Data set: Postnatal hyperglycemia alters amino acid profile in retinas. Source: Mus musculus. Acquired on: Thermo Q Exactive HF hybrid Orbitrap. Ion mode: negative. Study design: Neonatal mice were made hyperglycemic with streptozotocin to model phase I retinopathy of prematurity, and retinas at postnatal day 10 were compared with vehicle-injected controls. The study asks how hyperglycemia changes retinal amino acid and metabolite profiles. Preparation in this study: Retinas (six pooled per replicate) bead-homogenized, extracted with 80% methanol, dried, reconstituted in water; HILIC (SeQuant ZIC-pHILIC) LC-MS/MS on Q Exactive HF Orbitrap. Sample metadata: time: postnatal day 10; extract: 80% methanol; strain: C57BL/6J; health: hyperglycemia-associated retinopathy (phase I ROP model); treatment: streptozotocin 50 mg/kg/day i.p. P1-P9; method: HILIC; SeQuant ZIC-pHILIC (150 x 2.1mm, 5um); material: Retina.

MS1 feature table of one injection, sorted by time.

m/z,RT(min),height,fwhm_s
473.054,7.04,3.4e4,16
628.520,7.04,3.2e4,25
147.029,7.04,3.1e4,45
239.140,7.04,2.7e4,20
133.886,7.04,2.7e4,11
225.961,7.04,2.4e4,11
100.563,7.04,2.4e4,15
274.075,7.04,2.3e4,26
154.061,7.04,2.3e4,22
336.898,7.04,2.0e4,18
270.975,7.07,1.6e5,16
117.018,7.07,5.8e4,43
269.979,7.07,4.9e4,16
115.443,7.07,3.1e4,18
298.023,7.07,3.0e4,17
157.131,7.07,2.8e4,14
238.108,7.07,2.1e4,12
226.083,7.09,1.1e5,18
222.849,7.09,7.7e4,24
88.793,7.09,6.0e4,13
461.767,7.09,3.0e4,24
88.791,7.09,3.0e4,17
628.511,7.09,2.9e4,15
90.970,7.09,2.6e4,8
133.030,7.09,2.6e4,18
96.984,7.09,2.6e4,23
271.975,7.09,2.4e4,16
78.293,7.09,2.3e4,20
69.836,7.09,2.1e4,26
179.055,7.11,1.4e5,13
278.070,7.11,4.3e4,16
905.054,7.11,3.9e4,14
226.268,7.11,3.7e4,18
279.342,7.11,3.4e4,17
167.057,7.11,3.1e4,31
114.023,7.11,2.8e4,13
71.013,7.13,1.5e5,18
337.015,7.13,1.1e5,10
219.013,7.13,1.1e5,21
115.020,7.13,9.0e4,18
279.345,7.13,3.5e4,21
94.963,7.13,3.3e4,39
133.887,7.13,2.4e4,23
198.953,7.13,2.1e4,6
204.087,7.15,1.4e5,14
89.254,7.15,5.5e4,14
201.057,7.15,4.7e4,12
154.946,7.15,4.4e4,14
267.109,7.15,4.3e4,13
213.089,7.15,3.4e4,9
124.000,7.15,3.1e4,22
473.200,7.15,2.9e4,13
258.921,7.15,2.9e4,10
330.978,7.15,2.9e4,10
276.931,7.15,2.8e4,9
161.044,7.17,3.6e4,9
324.074,7.17,3.3e4,6
232.924,7.17,2.9e4,8
353.541,7.17,2.8e4,20
302.970,7.17,2.7e4,9
186.112,7.17,2.7e4,12
220.008,7.19,1.5e5,10
166.956,7.19,4.0e4,21
236.998,7.19,3.7e4,10
86.024,7.19,3.3e4,22
173.956,7.19,3.2e4,18
108.038,7.19,2.3e4,5
144.029,7.19,2.3e4,12
267.047,7.21,1.1e5,14
133.051,7.21,7.3e4,17
162.959,7.21,5.5e4,8
260.096,7.21,4.5e4,17
188.938,7.21,4.3e4,9
194.939,7.21,4.0e4,13
89.083,7.21,3.8e4,7
235.039,7.21,3.8e4,18
204.050,7.21,3.4e4,11
241.990,7.21,3.1e4,9
172.062,7.21,3.0e4,11
237.087,7.21,2.8e4,24
194.868,7.21,1.9e4,21
116.024,7.21,1.8e4,15
122.966,7.24,4.6e4,11
307.061,7.24,3.0e4,15
228.931,7.24,2.8e4,7
123.901,7.26,1.4e5,22
184.967,7.26,2.0e4,13
215.064,7.26,1.9e4,6
206.046,7.26,1.9e4,11
313.931,7.28,5.4e4,14
207.944,7.28,3.6e4,8
236.953,7.28,2.9e4,19
94.996,7.28,2.7e4,9
157.051,7.31,4.7e4,7
146.932,7.31,3.0e4,15
186.957,7.31,2.7e4,8
237.950,7.31,2.6e4,12
329.048,7.31,2.4e4,11
82.029,7.31,2.3e4,11
374.033,7.31,2.2e4,12
252.930,7.31,2.0e4,7
185.962,7.31,1.9e4,7
101.980,7.33,4.9e4,12
130.060,7.33,3.4e4,19
236.979,7.33,2.9e4,11
401.898,7.33,2.0e4,7
231.943,7.35,1.2e5,8
231.098,7.35,9.5e4,16
254.015,7.35,6.8e4,23
130.113,7.35,4.2e4,12
316.921,7.35,4.2e4,8
339.927,7.35,3.0e4,9
147.962,7.35,2.5e4,11
161.008,7.35,2.5e4,21
437.028,7.35,2.5e4,11
253.031,7.35,1.8e4,16
116.034,7.37,1.7e5,16
150.920,7.37,9.7e4,15
209.948,7.37,6.2e4,15
225.926,7.37,4.9e4,9
152.918,7.37,4.9e4,11
273.076,7.37,4.3e4,13
201.112,7.37,2.4e4,23
189.003,7.39,1.4e5,16
193.071,7.39,8.8e4,19
165.031,7.39,4.6e4,20
294.094,7.39,4.2e4,18
136.100,7.39,3.3e4,16
146.997,7.39,2.9e4,14
236.004,7.41,1.4e5,23
145.051,7.41,1.0e5,6
124.983,7.41,9.9e4,12
196.072,7.41,5.7e4,15
357.089,7.41,4.4e4,15
328.099,7.41,3.6e4,11
251.999,7.41,2.7e4,19
159.066,7.41,2.7e4,11
184.072,7.41,1.9e4,15
350.081,7.41,1.7e4,9
474.122,7.41,1.7e4,11
131.083,7.41,1.7e4,16
147.066,7.44,2.8e4,7
241.898,7.44,2.4e4,7
352.051,7.46,1.6e5,18
135.058,7.46,4.0e4,7
449.116,7.46,2.9e4,17
411.127,7.48,5.3e4,17
95.979,7.51,1.3e5,121
145.051,7.51,8.2e4,6
191.030,7.51,5.4e4,15
533.185,7.51,5.4e4,11
331.066,7.51,5.1e4,20
150.016,7.51,2.5e4,18
185.154,7.51,1.9e4,115
176.055,7.53,6.3e4,16
423.090,7.53,5.5e4,13
620.132,7.53,3.1e4,14
94.996,7.53,3.1e4,23
222.854,7.53,3.0e4,17
386.120,7.56,1.3e5,16
135.001,7.56,9.7e4,8
158.118,7.56,8.0e4,17
128.060,7.56,7.7e4,13
204.087,7.56,7.6e4,18
266.836,7.56,3.1e4,21
330.177,7.56,2.5e4,11
171.102,7.56,2.2e4,44
264.109,7.58,1.7e5,18
202.108,7.58,1.2e5,18
266.915,7.58,3.3e4,18
281.088,7.58,3.0e4,16
220.118,7.58,2.9e4,18
113.988,7.58,2.4e4,42
129.031,7.58,2.2e4,14
266.833,7.58,2.0e4,17
157.131,7.58,1.8e4,9
628.522,7.58,1.7e4,21
160.097,7.60,9.5e4,17
738.271,7.60,6.7e4,12
357.105,7.60,2.8e4,12
664.197,7.60,2.6e4,13
323.031,7.60,2.4e4,20
628.511,7.60,1.8e4,16
177.040,7.60,1.8e4,35
134.048,7.63,1.2e5,14
307.104,7.63,3.3e4,16
97.039,7.63,3.0e4,23
267.387,7.63,2.1e4,16
534.932,7.63,1.8e4,17
557.136,7.65,1.8e5,23
136.027,7.65,1.4e5,17
139.050,7.65,8.0e4,17
825.218,7.65,4.8e4,17
390.134,7.65,3.2e4,18
94.963,7.65,2.9e4,39
307.066,7.65,2.4e4,18
293.070,7.65,2.3e4,13
93.018,7.68,4.7e4,23
478.161,7.68,3.3e4,21
131.034,7.68,2.7e4,23
137.023,7.68,2.3e4,24
268.276,7.68,1.7e4,18
135.058,7.70,1.1e5,11
138.066,7.70,3.0e4,17
68.013,7.70,2.6e4,13
213.089,7.70,2.5e4,11
107.043,7.72,1.1e5,10
131.035,7.72,9.9e4,14
91.029,7.72,8.6e4,11
110.035,7.72,8.5e4,8
121.051,7.72,7.0e4,8
136.050,7.72,6.7e4,8
150.066,7.72,5.8e4,8
122.035,7.72,5.5e4,8
105.045,7.72,4.8e4,10
108.019,7.72,4.4e4,10
111.055,7.72,4.3e4,13
149.044,7.72,3.9e4,18
149.046,7.72,3.8e4,8
175.062,7.72,3.7e4,8
116.927,7.72,3.4e4,13
352.059,7.72,3.2e4,20
172.062,7.72,3.1e4,11
90.009,7.72,3.0e4,18
161.082,7.72,2.4e4,10
106.020,7.72,2.2e4,23
165.077,7.72,2.1e4,8
145.051,7.75,1.6e5,13
132.056,7.75,1.5e5,8
163.062,7.75,1.1e5,8
148.050,7.75,6.7e4,8
120.055,7.75,5.5e4,8
159.067,7.75,4.6e4,8
134.035,7.75,4.5e4,8
121.040,7.75,4.5e4,25
130.040,7.75,3.8e4,13
198.078,7.75,3.5e4,11
267.311,7.75,3.5e4,23
162.066,7.75,2.6e4,14
146.071,7.75,2.2e4,7
266.917,7.75,1.9e4,14
225.089,7.75,1.9e4,7
459.100,7.75,1.8e4,10
253.049,7.77,1.0e5,13
133.051,7.77,8.0e4,10
186.078,7.77,6.5e4,8
280.086,7.77,6.1e4,17
118.040,7.77,4.4e4,17
177.077,7.77,4.2e4,8
147.066,7.77,3.7e4,11
385.156,7.77,3.7e4,11
190.073,7.77,3.5e4,8
173.082,7.77,3.0e4,17
129.091,7.77,2.3e4,215
112.039,7.77,2.3e4,40
303.050,7.77,1.9e4,18
191.093,7.77,1.8e4,16
96.055,7.77,1.7e4,8
652.234,7.79,4.4e4,11
558.140,7.79,3.9e4,23
920.314,7.79,1.9e4,11
93.018,7.82,4.5e4,50
847.199,7.82,1.8e4,8
384.152,7.84,1.8e5,15
412.111,7.84,1.1e5,10
455.153,7.84,9.6e4,11
394.985,7.84,8.1e4,11
182.012,7.84,2.6e4,14
674.216,7.84,2.5e4,10
140.071,7.84,2.3e4,44
388.136,7.86,5.5e4,16
91.039,7.86,4.6e4,39
406.134,7.86,4.0e4,10
147.029,7.86,2.9e4,24
329.047,7.86,2.4e4,16
468.134,7.86,1.9e4,10
414.126,7.88,8.3e4,13
96.976,7.91,8.6e4,91
217.835,7.94,1.3e5,15
199.072,7.94,1.2e5,13
188.904,7.94,7.1e4,14
318.737,7.94,6.2e4,12
82.029,7.94,4.6e4,26
84.044,7.94,2.5e4,19
206.836,7.94,2.2e4,9
244.031,7.94,2.0e4,14
130.060,7.94,1.7e4,19
320.161,7.96,1.3e5,11
316.739,7.96,1.2e5,12
192.033,7.96,7.7e4,12
493.145,7.96,4.4e4,18
471.163,7.96,3.7e4,19
220.028,7.96,3.3e4,18
337.044,7.96,2.8e4,15
226.801,7.96,2.5e4,19
610.225,7.96,2.3e4,9
147.042,7.96,1.8e4,13
98.024,7.99,1.2e5,11
145.051,7.99,5.7e4,9
104.034,7.99,3.3e4,16
317.995,7.99,2.7e4,15
159.066,7.99,2.2e4,12
162.076,7.99,2.2e4,15
293.099,7.99,2.0e4,10
168.027,7.99,1.9e4,13
176.001,8.02,1.3e5,15
148.010,8.02,4.4e4,10
100.039,8.02,3.8e4,22
284.088,8.02,2.8e4,12
320.011,8.04,6.0e4,15
74.024,8.04,6.0e4,22
148.075,8.04,5.2e4,9
224.803,8.04,4.3e4,20
153.053,8.04,3.3e4,14
188.035,8.04,3.2e4,17
231.023,8.04,3.0e4,13
341.125,8.04,1.8e4,10
524.252,8.04,1.8e4,10
203.067,8.07,1.6e5,16
93.045,8.07,1.6e5,14
203.133,8.07,7.7e4,9
173.056,8.07,5.7e4,16
226.067,8.07,5.2e4,23
89.038,8.07,4.6e4,15
142.065,8.07,4.5e4,17
189.086,8.07,4.2e4,5
159.076,8.07,3.5e4,21
286.086,8.07,3.1e4,13
372.117,8.07,2.7e4,12
201.123,8.07,2.3e4,15
180.008,8.07,1.8e4,16
116.049,8.09,1.5e5,17
322.009,8.09,5.5e4,19
393.072,8.09,5.0e4,13
374.115,8.09,5.0e4,13
148.011,8.09,4.6e4,11
216.098,8.09,3.8e4,14
146.965,8.09,3.6e4,16
156.052,8.09,3.3e4,16
146.013,8.09,3.3e4,13
352.133,8.09,3.3e4,11
320.062,8.09,2.9e4,16
263.034,8.09,2.9e4,13
336.057,8.09,2.1e4,15
288.060,8.09,2.0e4,14
338.073,8.11,1.3e5,14
298.956,8.11,8.3e4,13
204.079,8.11,6.6e4,15
174.016,8.11,6.0e4,13
351.063,8.11,5.8e4,11
145.061,8.11,4.9e4,15
414.170,8.11,4.8e4,15
655.226,8.11,4.6e4,10
148.076,8.11,4.3e4,13
94.963,8.11,3.4e4,22
143.070,8.11,3.0e4,10
232.025,8.11,2.0e4,17
379.088,8.11,2.0e4,9
132.867,8.11,1.9e4,23
293.114,8.13,1.3e5,14
102.055,8.13,1.3e5,20
215.022,8.13,5.7e4,14
209.968,8.13,5.7e4,12
315.039,8.13,5.4e4,11
149.042,8.13,3.7e4,17
125.990,8.13,3.3e4,11
322.060,8.13,2.6e4,16
323.064,8.13,2.4e4,11
184.060,8.13,2.0e4,38
106.980,8.13,1.8e4,15
272.972,8.13,1.8e4,11
259.129,8.16,7.2e4,16
79.956,8.16,2.4e4,11
299.007,8.16,2.3e4,15
375.069,8.16,1.9e4,9
203.029,8.18,6.7e4,7
232.924,8.18,6.3e4,5
203.133,8.18,5.7e4,8
358.987,8.18,4.4e4,12
189.085,8.18,4.0e4,7
451.136,8.18,3.6e4,18
124.964,8.18,3.2e4,11
411.094,8.18,2.9e4,14
395.109,8.18,2.7e4,15
217.107,8.18,2.2e4,15
381.067,8.20,4.1e4,15
265.057,8.22,6.8e4,25
189.087,8.22,3.8e4,10
89.008,8.22,3.8e4,21
89.039,8.22,3.2e4,8
94.996,8.22,3.1e4,7
194.868,8.22,2.5e4,57
207.003,8.22,2.1e4,15
145.051,8.24,5.8e4,18
159.067,8.24,2.6e4,16
179.012,8.24,2.5e4,15
107.933,8.27,7.2e4,59
446.168,8.27,5.6e4,14
277.024,8.27,3.6e4,13
136.039,8.27,3.1e4,15
